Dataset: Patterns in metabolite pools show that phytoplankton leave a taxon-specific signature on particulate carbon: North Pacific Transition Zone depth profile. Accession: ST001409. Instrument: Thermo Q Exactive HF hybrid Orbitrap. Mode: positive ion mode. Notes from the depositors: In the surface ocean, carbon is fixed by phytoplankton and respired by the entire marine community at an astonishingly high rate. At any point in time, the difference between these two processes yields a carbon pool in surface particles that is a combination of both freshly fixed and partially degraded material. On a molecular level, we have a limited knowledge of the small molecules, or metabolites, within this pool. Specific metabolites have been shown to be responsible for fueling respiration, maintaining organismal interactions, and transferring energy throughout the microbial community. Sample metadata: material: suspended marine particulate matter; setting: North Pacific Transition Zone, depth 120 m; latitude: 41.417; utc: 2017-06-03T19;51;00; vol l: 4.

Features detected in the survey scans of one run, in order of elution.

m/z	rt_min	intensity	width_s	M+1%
108.081	10.78	1.1e5	8	-
470.558	10.78	1.0e5	12	-
474.553	10.78	9.5e4	11	-
880.064	10.78	6.7e4	31	-
415.558	10.78	5.0e4	18	-
502.052	10.78	4.8e4	39	-
173.092	10.78	4.0e4	7	-
315.543	10.78	3.9e4	29	-
339.547	10.78	3.9e4	9	-
174.112	10.78	3.7e4	6	-
363.553	10.80	1.6e5	32	-
394.048	10.80	1.3e5	32	-
500.054	10.80	9.6e4	27	-
475.551	10.80	5.0e4	21	-
599.521	10.80	5.0e4	25	-
870.579	10.80	4.5e4	9	-
523.562	10.80	4.0e4	30	-
367.547	10.81	1.8e5	31	-
397.044	10.81	1.2e5	49	-
549.563	10.81	6.5e4	5	-
445.554	10.81	5.0e4	35	-
447.551	10.81	3.7e4	13	-
819.073	10.83	2.0e5	45	-
821.070	10.83	1.8e5	23	-
711.569	10.83	1.7e5	33	-
610.055	10.83	1.6e5	32	-
874.573	10.83	1.5e5	25	76
472.555	10.83	1.5e5	36	-
449.049	10.83	1.4e5	33	-
580.558	10.83	1.2e5	21	-
664.058	10.83	1.1e5	51	-
739.567	10.83	9.7e4	18	-
526.557	10.83	8.4e4	23	-
606.561	10.83	7.7e4	46	-
740.566	10.83	7.6e4	32	-
556.553	10.83	7.3e4	27	-
309.551	10.83	6.9e4	32	-
815.079	10.83	5.7e4	33	-
877.567	10.83	5.7e4	23	-
737.573	10.83	5.3e4	15	-
362.555	10.83	4.6e4	19	-
793.570	10.83	4.5e4	12	-
418.054	10.83	4.5e4	16	-
736.574	10.83	4.1e4	15	-
421.049	10.83	3.1e4	17	-
551.561	10.85	1.8e5	34	-
473.554	10.85	1.7e5	22	-
558.051	10.85	1.4e5	40	38
872.575	10.85	1.2e5	26	-
710.570	10.85	1.1e5	32	-
871.577	10.85	9.2e4	34	-
469.560	10.85	7.5e4	13	-
868.081	10.85	7.2e4	7	-
288.182	10.85	5.6e4	6	-
759.529	10.85	5.4e4	27	-
286.045	10.85	5.3e4	18	-
291.038	10.85	4.2e4	26	-
269.125	10.86	1.6e5	4	-
183.160	10.86	1.4e5	5	-
137.107	10.86	4.9e4	50	-
602.517	10.86	4.2e4	13	-
134.118	10.88	2.0e5	5	-
131.118	10.88	1.7e5	4	-
138.103	10.88	1.6e5	4	-
172.144	10.88	1.4e5	4	-
122.071	10.88	1.3e5	6	-
127.087	10.88	1.0e5	4	-
86.097	10.88	9.8e4	5	-
100.112	10.88	9.6e4	6	-
82.066	10.88	7.2e4	6	-
108.057	10.88	6.8e4	6	-
158.129	10.88	6.7e4	6	-
154.097	10.88	6.0e4	9	-
227.520	10.88	5.3e4	17	-
172.108	10.88	4.2e4	6	-
152.118	10.88	4.0e4	11	-
180.038	10.88	3.8e4	29	-
121.076	10.89	2.1e5	5	-
139.098	10.89	1.7e5	5	-
359.508	10.89	1.7e5	19	-
164.128	10.89	1.5e5	4	-
88.064	10.89	1.4e5	73	-
115.087	10.89	1.4e5	4	-
114.103	10.89	1.3e5	4	-
140.082	10.89	1.0e5	5	-
120.102	10.89	1.0e5	4	-
100.087	10.89	9.8e4	5	-
135.092	10.89	9.6e4	4	-
170.140	10.89	8.7e4	4	-
441.010	10.89	8.6e4	12	-
170.129	10.89	8.3e4	6	-
82.538	10.89	8.2e4	10	-
305.900	10.89	6.6e4	11	-
655.021	10.89	5.1e4	31	-
742.563	10.89	5.0e4	31	-
142.097	10.89	4.9e4	6	-
274.960	10.89	4.6e4	13	-
652.025	10.89	3.9e4	18	-
656.019	10.89	3.5e4	16	-
600.020	10.91	2.1e5	19	-
122.547	10.91	2.1e5	14	-
601.019	10.91	2.0e5	18	-
761.027	10.91	2.0e5	33	-
760.028	10.91	1.9e5	19	-
234.989	10.91	1.6e5	31	-
293.923	10.91	1.6e5	17	20
301.906	10.91	1.6e5	11	-
158.981	10.91	1.6e5	12	-
127.098	10.91	1.5e5	4	-
238.984	10.91	1.5e5	18	-
184.967	10.91	1.4e5	14	-
303.903	10.91	1.4e5	11	-
182.970	10.91	1.3e5	14	-
598.023	10.91	1.2e5	20	-
360.507	10.91	1.1e5	23	-
439.013	10.91	1.1e5	14	-
325.966	10.91	1.0e5	15	-
299.909	10.91	9.3e4	10	-
263.932	10.91	9.2e4	7	-
111.039	10.91	9.0e4	13	-
315.880	10.91	8.8e4	13	-
262.984	10.91	7.2e4	15	-
484.976	10.91	6.7e4	27	-
488.970	10.91	6.7e4	25	-
128.983	10.91	6.4e4	15	-
385.849	10.91	6.3e4	7	-
187.978	10.91	6.0e4	6	-
116.082	10.91	5.7e4	5	-
654.021	10.91	5.6e4	9	-
279.903	10.91	5.3e4	6	-
74.531	10.91	4.5e4	27	-
277.906	10.91	4.3e4	15	-
311.886	10.91	4.0e4	6	-
202.003	10.91	3.9e4	17	-
490.967	10.91	3.6e4	17	-
362.504	10.91	3.4e4	13	-
759.030	10.92	1.4e5	21	-
602.017	10.92	1.4e5	24	-
265.929	10.92	1.3e5	12	-
223.954	10.92	1.0e5	15	-
174.988	10.92	1.0e5	14	-
200.001	10.92	1.0e5	20	-
327.963	10.92	9.9e4	13	-
211.978	10.92	9.3e4	19	-
758.031	10.92	9.2e4	21	-
267.927	10.92	8.2e4	16	-
174.004	10.92	6.6e4	53	-
762.525	10.92	6.5e4	13	69
602.068	10.92	6.5e4	21	-
293.930	10.92	5.8e4	8	-
761.527	10.92	5.1e4	14	-
276.957	10.92	4.0e4	17	-
130.980	10.92	3.7e4	11	-
278.954	10.92	3.3e4	12	-
211.984	10.94	1.8e5	16	-
115.059	10.94	1.3e5	14	-
115.060	10.94	1.1e5	16	-
358.510	10.94	1.1e5	14	-
486.973	10.94	8.4e4	22	-
95.546	10.94	8.2e4	12	-
174.995	10.94	6.9e4	16	-
272.963	10.94	5.6e4	46	-
792.571	10.94	4.5e4	6	-
601.518	10.94	4.4e4	12	-
494.014	10.94	3.6e4	12	-
239.037	10.94	3.4e4	11	-
762.026	10.95	1.6e5	20	75
260.987	10.95	1.2e5	24	-
498.057	10.95	9.3e4	22	-
313.883	10.95	7.6e4	14	-
825.064	10.95	7.3e4	50	-
597.025	10.95	6.2e4	21	-
760.527	10.95	5.7e4	19	-
653.024	10.95	5.6e4	16	-
323.969	10.95	5.2e4	21	-
878.565	10.95	4.8e4	8	-
104.050	10.95	4.4e4	18	-
173.992	10.95	3.9e4	13	-
599.022	10.97	1.7e5	34	-
289.041	10.97	1.7e5	48	-
869.081	10.97	1.3e5	34	-
823.067	10.97	1.3e5	26	-
452.045	10.97	8.7e4	37	-
440.012	10.97	8.3e4	34	-
717.560	10.97	7.1e4	25	-
218.964	10.97	6.2e4	16	-
604.015	10.97	5.8e4	24	-
600.520	10.97	5.7e4	29	-
438.015	10.97	5.7e4	17	-
757.033	10.97	4.9e4	29	-
222.958	10.97	4.4e4	12	-
413.510	10.97	4.4e4	23	-
199.008	10.97	4.4e4	10	-
240.981	10.97	4.0e4	12	-
557.551	10.97	3.3e4	8	-
817.077	10.98	1.2e5	34	-
368.546	10.98	7.9e4	29	-
186.965	10.98	5.6e4	12	-
576.565	10.98	4.8e4	6	-
654.072	10.98	4.3e4	33	-
661.062	10.98	3.5e4	6	-
471.557	11.00	1.6e5	10	-
581.557	11.00	6.8e4	8	-
170.958	11.00	5.4e4	34	-
604.564	11.00	5.1e4	9	-
528.554	11.00	5.0e4	6	-
582.557	11.00	4.8e4	32	-
201.011	11.00	4.5e4	7	-
443.007	11.00	3.2e4	8	-
554.556	11.01	2.0e5	41	-
550.562	11.01	9.9e4	50	-
361.505	11.01	7.5e4	22	-
357.511	11.01	7.1e4	17	-
329.961	11.01	4.5e4	26	-
766.018	11.01	4.2e4	10	-
666.054	11.01	3.8e4	15	-
416.556	11.03	2.1e5	31	-
344.041	11.03	1.9e5	55	-
656.069	11.03	1.6e5	49	-
611.054	11.03	1.3e5	11	-
579.560	11.03	1.2e5	11	-
505.048	11.03	1.0e5	42	-
314.544	11.03	9.9e4	13	-
422.547	11.03	9.6e4	32	42
603.016	11.03	8.8e4	16	-
607.560	11.03	8.2e4	26	-
738.570	11.03	7.1e4	14	-
343.042	11.03	5.4e4	38	-
442.009	11.03	5.3e4	26	-
870.578	11.03	4.9e4	9	-
115.958	11.03	4.0e4	16	-
718.558	11.03	4.0e4	10	-
549.564	11.03	3.7e4	8	-
396.046	11.03	3.4e4	4	-
270.966	11.03	3.2e4	9	-
447.551	11.03	3.2e4	7	-
878.068	11.05	2.0e5	33	47
421.549	11.05	2.0e5	34	-
71.038	11.05	1.9e5	48	-
873.574	11.05	1.8e5	26	-
708.073	11.05	1.8e5	50	-
605.562	11.05	9.6e4	25	-
876.570	11.05	7.4e4	26	-
527.556	11.05	7.3e4	18	-
722.051	11.05	6.9e4	34	-
419.052	11.05	5.5e4	44	-
709.571	11.05	4.3e4	20	-
757.092	11.05	4.0e4	12	-
196.067	11.05	3.1e4	9	-
578.561	11.06	1.2e5	30	-
73.035	11.06	8.2e4	38	-
420.051	11.06	5.1e4	9	-
720.021	11.06	3.3e4	8	-
793.572	11.06	3.1e4	8	-
718.022	11.08	3.5e4	8	-
277.953	11.09	1.6e5	5	-
275.956	11.09	1.2e5	5	-
279.950	11.09	6.9e4	5	-
192.046	11.09	6.8e4	4	-
214.107	11.09	6.2e4	5	-
293.931	11.09	5.9e4	3	-
317.877	11.09	4.2e4	12	-
295.928	11.09	3.2e4	14	-
245.113	11.11	1.5e5	7	-
261.984	11.11	1.0e5	4	-
260.953	11.11	9.6e4	4	-
216.963	11.11	8.8e4	4	-
262.950	11.11	8.1e4	4	-
210.076	11.11	6.4e4	5	-
218.960	11.11	6.1e4	5	-
198.965	11.11	5.5e4	9	-
163.030	11.11	5.4e4	16	-
200.962	11.11	5.0e4	5	-
90.055	11.12	1.9e5	5	-
242.987	11.12	1.7e5	18	24
286.977	11.12	1.3e5	29	25
256.987	11.12	1.3e5	5	-
161.033	11.12	1.0e5	13	-
197.096	11.12	1.0e5	6	-
217.008	11.12	8.2e4	24	-
244.018	11.12	6.9e4	23	-
243.022	11.12	6.6e4	19	-
258.985	11.12	4.8e4	6	-
199.998	11.14	1.3e5	13	-
214.974	11.14	1.0e5	14	-
145.001	11.14	8.5e4	19	-
99.980	11.14	7.3e4	31	-
230.096	11.14	6.7e4	8	-
219.005	11.14	5.2e4	21	-
60.056	11.14	5.1e4	15	-
190.097	11.14	3.7e4	34	-
76.076	11.14	3.5e4	43	-
114.066	11.14	3.2e4	8	-
156.077	11.15	1.8e5	10	-
148.043	11.15	1.2e5	7	-
104.107	11.15	1.0e5	12	-
103.087	11.15	8.8e4	29	-
216.972	11.15	4.8e4	24	-
503.912	11.15	4.2e4	27	-
109.101	11.15	3.9e4	28	-
150.112	11.15	3.3e4	13	-
138.091	11.15	3.0e4	11	-
152.036	11.17	1.9e5	205	-
143.067	11.17	1.3e5	23	-
213.094	11.17	7.6e4	6	-
499.951	11.17	5.6e4	29	-
280.002	11.17	4.8e4	26	-
273.147	11.17	4.0e4	19	-
93.022	11.17	3.3e4	11	-
131.082	11.18	1.0e5	24	-
63.058	11.18	6.9e4	19	-
96.056	11.18	4.7e4	91	-
353.207	11.18	4.7e4	98	-
280.999	11.18	4.4e4	24	-
108.081	11.18	4.0e4	20	-
648.885	11.18	3.7e4	24	-
151.062	11.18	3.5e4	5	-
158.027	11.18	3.3e4	17	-
162.103	11.18	3.1e4	12	-
87.092	11.20	1.4e5	34	-
502.915	11.20	3.8e4	23	-
812.139	11.20	3.8e4	37	-
712.878	11.20	3.5e4	7	-
209.052	11.20	3.0e4	9	-
187.108	11.20	3.0e4	7	-
186.034	11.20	3.0e4	11	-
64.065	11.21	4.3e4	24	-
220.118	11.23	1.7e5	8	-
216.123	11.23	9.4e4	9	-
163.526	11.23	4.9e4	12	-
416.978	11.23	4.2e4	23	-
165.008	11.23	4.1e4	24	-
122.097	11.23	3.8e4	30	-
145.097	11.23	3.8e4	10	-
308.990	11.23	3.7e4	24	-
208.039	11.23	3.7e4	20	-
142.010	11.24	6.8e4	23	-
163.098	11.24	6.5e4	93	-
285.030	11.24	5.6e4	20	-
187.127	11.24	5.1e4	14	-
147.113	11.24	5.0e4	31	-
415.981	11.24	4.4e4	26	-
164.611	11.24	3.8e4	12	-
313.044	11.24	3.5e4	7	-
480.940	11.24	3.2e4	11	-
128.071	11.24	3.1e4	5	-
84.012	11.26	1.0e5	15	-
166.082	11.26	8.4e4	22	-
127.050	11.26	5.7e4	53	-
277.088	11.26	5.6e4	74	-
147.076	11.26	4.7e4	9	-
234.070	11.26	4.5e4	9	-
447.691	11.26	4.5e4	11	-
249.185	11.26	3.6e4	19	-
238.989	11.26	3.5e4	24	-
230.044	11.27	2.0e5	14	-
498.951	11.27	8.7e4	23	-
151.087	11.27	6.6e4	213	-
252.144	11.27	5.6e4	13	-
99.092	11.27	3.5e4	34	-
101.978	11.27	3.0e4	7	-
130.047	11.29	1.8e5	13	-
157.097	11.29	4.5e4	90	-
227.520	11.29	4.1e4	9	-
241.004	11.29	3.5e4	53	-
711.881	11.29	3.3e4	17	-
136.087	11.30	1.2e5	171	-
543.941	11.32	7.4e4	27	-
275.124	11.32	4.7e4	11	-
166.086	11.32	3.6e4	9	-
101.026	11.32	3.4e4	17	-
206.102	11.33	1.6e5	10	-
138.055	11.33	8.6e4	93	-
124.076	11.33	4.8e4	94	-
396.005	11.33	4.4e4	196	-
115.059	11.35	8.5e4	22	-
243.016	11.35	3.9e4	23	-
134.071	11.35	3.9e4	159	-
413.996	11.35	3.8e4	8	-
115.050	11.35	3.6e4	11	-
350.017	11.36	5.4e4	161	-
132.066	11.36	5.1e4	13	-
187.108	11.36	3.9e4	42	-
712.878	11.36	3.8e4	9	-
136.062	11.36	3.0e4	7	-
231.134	11.38	1.0e5	124	-
207.124	11.38	6.7e4	131	-
184.108	11.38	6.4e4	11	-
180.999	11.38	4.9e4	27	-
370.234	11.38	3.3e4	39	-
145.076	11.38	3.1e4	13	-
198.124	11.39	8.2e4	12	-
250.111	11.39	6.4e4	7	-
155.082	11.39	5.5e4	66	-
353.981	11.39	4.1e4	34	-
95.086	11.39	3.7e4	46	-
227.516	11.39	3.6e4	12	-
303.119	11.42	1.4e5	9	-
214.107	11.42	1.1e5	8	-
228.123	11.42	6.0e4	16	-
